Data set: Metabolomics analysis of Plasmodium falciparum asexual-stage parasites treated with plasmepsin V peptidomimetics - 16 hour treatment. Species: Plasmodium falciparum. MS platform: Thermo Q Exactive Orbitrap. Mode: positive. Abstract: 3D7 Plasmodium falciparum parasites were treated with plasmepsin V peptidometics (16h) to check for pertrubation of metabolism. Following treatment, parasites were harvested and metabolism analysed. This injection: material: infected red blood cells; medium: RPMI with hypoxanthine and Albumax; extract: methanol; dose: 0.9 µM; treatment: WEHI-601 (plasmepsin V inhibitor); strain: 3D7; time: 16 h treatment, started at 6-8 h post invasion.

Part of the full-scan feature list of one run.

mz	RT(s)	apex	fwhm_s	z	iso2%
701.491	457	7.5e7	4	1	10
696.536	457	1.4e7	5	1	10
249.157	457	6.6e6	5	1	-
355.063	457	1.7e6	4	-	-
247.166	457	1.6e6	4	-	-
113.334	457	1.0e6	5	-	-
151.096	457	8.9e5	5	-	-
399.027	457	6.8e5	4	-	-
100.112	457	5.4e5	5	-	-
340.259	458	1.0e8	5	2	-
351.249	458	2.6e7	4	2	-
453.844	458	3.0e6	5	-	-
464.333	458	2.7e6	4	2	-
362.241	458	2.7e6	5	2	-
257.099	458	2.1e6	3	-	-
361.139	458	7.2e5	3	-	-
530.280	458	7.1e5	4	-	-
209.164	458	6.6e5	4	-	-
412.795	458	4.7e5	3	-	-
298.096	459	2.9e6	5	-	-
123.055	459	2.8e6	4	-	-
615.178	459	1.5e6	5	1	-
276.727	459	1.3e6	6	-	-
217.107	459	8.3e5	5	-	-
250.006	459	5.9e5	6	-	-
321.061	460	6.6e5	5	1	-
815.696	461	4.4e5	26	1	17
380.900	469	6.0e5	110	-	-
170.081	472	1.0e7	9	1	1
196.063	474	4.8e5	14	-	-
446.845	474	4.8e5	116	-	-
234.917	475	2.2e6	120	-	-
168.065	477	5.5e5	11	1	-
252.928	477	4.4e5	120	-	-
274.910	482	1.3e6	116	-	-
296.917	483	9.4e5	120	-	-
615.402	489	3.2e6	14	1	12
637.384	489	8.9e5	14	1	-
168.946	491	2.5e6	124	-	-
247.144	497	1.4e6	13	-	-
220.118	510	7.3e5	15	1	-
223.119	523	5.3e5	12	-	-
222.115	527	5.4e6	12	-	-
244.097	527	8.3e5	12	1	5
218.138	545	2.4e6	14	1	1
136.062	548	7.9e5	13	1	-
241.154	557	5.2e6	17	1	1
130.159	558	1.3e6	40	1	-
229.154	561	4.0e6	16	1	1
617.178	578	4.9e5	69	-	-
417.197	579	6.7e5	18	-	-
188.068	581	4.5e5	17	1	-
166.086	583	9.8e6	16	1	-
120.081	584	1.4e6	17	1	-
137.068	588	4.6e5	4	-	-
302.124	589	1.7e6	10	1	-
276.101	589	8.3e5	16	-	-
137.060	589	6.3e5	14	-	-
137.045	593	1.4e8	15	1	-
159.027	593	1.6e7	21	1	-
138.043	593	2.0e6	15	1	-
182.103	593	1.5e6	15	-	-
262.164	593	1.2e6	19	1	-
273.084	593	4.1e6	11	-	-
181.009	593	1.0e6	13	-	-
202.991	593	5.2e5	14	-	-
137.031	594	4.8e5	12	1	-
295.065	595	1.2e7	13	1	-
137.056	595	1.0e6	14	-	-
137.027	595	9.5e5	7	-	-
119.035	596	8.1e5	14	-	-
137.037	596	6.8e5	7	1	-
274.088	596	4.8e5	10	-	-
137.034	597	9.5e5	15	1	-
268.140	597	5.0e5	14	-	-
375.144	598	1.7e6	13	-	-
137.054	598	7.7e5	18	-	-
154.072	598	7.3e5	14	-	-
397.125	599	2.4e6	14	1	9
616.175	605	1.2e6	73	-	-
239.151	606	8.1e5	12	-	-
145.105	607	1.9e6	14	-	-
144.102	609	2.5e7	15	-	-
234.077	612	2.3e6	27	1	3
86.096	612	8.7e5	6	-	-
130.050	613	7.0e6	16	1	-
440.249	616	7.3e5	23	-	-
132.102	617	1.5e7	15	1	-
272.106	617	4.5e5	15	-	-
86.096	618	1.4e6	12	-	-
389.033	619	7.6e5	25	-	-
204.123	620	1.6e7	15	1	-
239.210	620	4.5e5	9	-	-
370.200	621	1.9e7	12	1	4
284.073	621	8.2e5	16	-	-
154.084	621	7.7e5	13	-	-
239.152	621	5.3e5	6	-	-
453.844	622	4.4e5	8	-	-
261.087	624	5.0e7	39	1	4
684.481	624	7.2e5	3	-	-
299.137	624	4.2e5	19	-	-
283.069	625	6.2e6	30	-	-
239.085	625	3.4e6	21	-	-
543.150	625	2.2e6	20	-	-
510.678	625	5.0e5	8	-	-
629.225	627	1.3e6	12	-	-
1063.310	627	9.9e5	13	-	-
607.746	627	4.5e5	15	2	-
239.063	628	3.1e6	6	-	-
803.229	628	1.7e6	16	-	-
783.244	628	6.5e5	11	-	-
761.264	628	6.3e5	13	-	-
499.186	629	4.7e7	18	1	11
521.168	629	4.4e6	17	1	-
99.092	629	1.5e6	19	-	-
618.736	629	1.4e6	15	2	-
792.237	629	5.8e5	6	-	-
152.037	629	5.8e5	15	-	-
532.159	629	5.6e5	5	-	-
239.105	630	5.9e8	20	1	4
477.204	630	1.5e8	15	1	11
450.193	630	2.6e6	22	1	7
737.785	630	2.2e6	14	-	-
510.177	630	8.6e5	13	-	-
607.244	630	7.6e5	9	1	-
997.363	630	7.4e5	8	-	-
640.217	630	7.3e5	12	-	-
759.765	630	6.7e5	5	-	-
1064.310	630	6.5e5	14	-	-
499.687	630	6.2e5	8	-	-
953.398	630	5.5e5	6	-	-
88.075	630	5.4e5	13	-	-
805.228	630	5.1e5	5	-	-
737.284	630	2.5e7	15	1	17
284.163	630	2.3e6	26	1	-
748.273	630	1.1e6	10	2	-
629.727	630	7.6e5	10	-	-
978.381	630	6.8e5	8	-	-
1019.346	630	5.1e5	5	-	-
975.381	631	5.6e6	12	1	25
239.008	631	1.3e6	6	-	-
239.045	631	5.7e5	5	-	-
781.749	631	5.0e5	5	-	-
715.302	632	5.0e6	14	1	-
781.247	632	3.0e6	14	1	-
239.159	632	1.1e6	6	-	-
738.783	632	9.9e5	10	-	-
477.275	632	9.7e5	17	-	-
856.329	632	5.4e5	6	2	-
239.095	633	8.6e6	7	-	-
239.080	633	4.7e6	20	-	-
759.265	633	3.7e6	14	1	-
241.110	633	3.7e6	21	-	-
618.234	633	2.4e6	15	-	-
804.230	633	6.5e5	15	-	-
1041.327	633	6.0e5	7	-	-
119.300	633	4.9e5	12	-	-
239.065	634	3.0e6	10	-	-
239.153	635	2.7e6	11	-	-
651.207	635	6.4e5	12	-	-
477.092	635	5.1e5	7	-	-
88.075	636	5.1e5	4	-	-
323.061	637	1.4e6	48	-	-
472.175	637	7.0e5	10	-	-
544.152	637	5.5e5	5	-	-
710.271	637	4.7e5	10	-	-
696.536	637	4.6e5	15	-	-
248.149	637	4.6e5	11	-	-
239.014	638	6.7e5	5	-	-
277.062	638	6.5e5	6	-	-
162.076	641	1.1e6	10	-	-
234.077	642	2.7e6	21	-	-
351.751	642	5.0e5	44	-	-
118.086	645	4.0e7	15	1	-
86.096	648	2.6e6	14	1	-
154.084	648	1.3e6	14	1	-
616.175	649	1.2e6	44	1	12
132.102	650	2.6e7	14	1	-
128.953	651	1.5e6	85	-	-
168.946	651	4.8e5	83	-	-
150.058	670	1.7e7	14	1	5
104.053	670	5.9e5	14	1	-
188.128	671	1.9e6	16	-	-
172.040	671	4.7e5	12	-	-
133.032	672	2.1e6	14	1	5
205.097	676	3.3e6	17	-	-
188.070	676	1.1e6	18	1	-
227.079	679	4.4e5	17	1	-
206.101	680	5.9e5	25	-	-
187.107	682	2.9e6	19	1	-
217.118	692	2.0e6	21	-	-
234.917	692	6.2e5	78	-	-
198.124	693	5.5e6	15	1	1
217.107	693	4.6e5	598	-	-
224.113	698	5.4e5	16	-	-
160.097	707	3.8e6	16	1	-
244.079	707	2.0e6	40	1	-
189.123	707	6.3e5	17	1	-
186.076	707	4.4e5	36	-	-
130.086	714	5.0e6	15	1	-
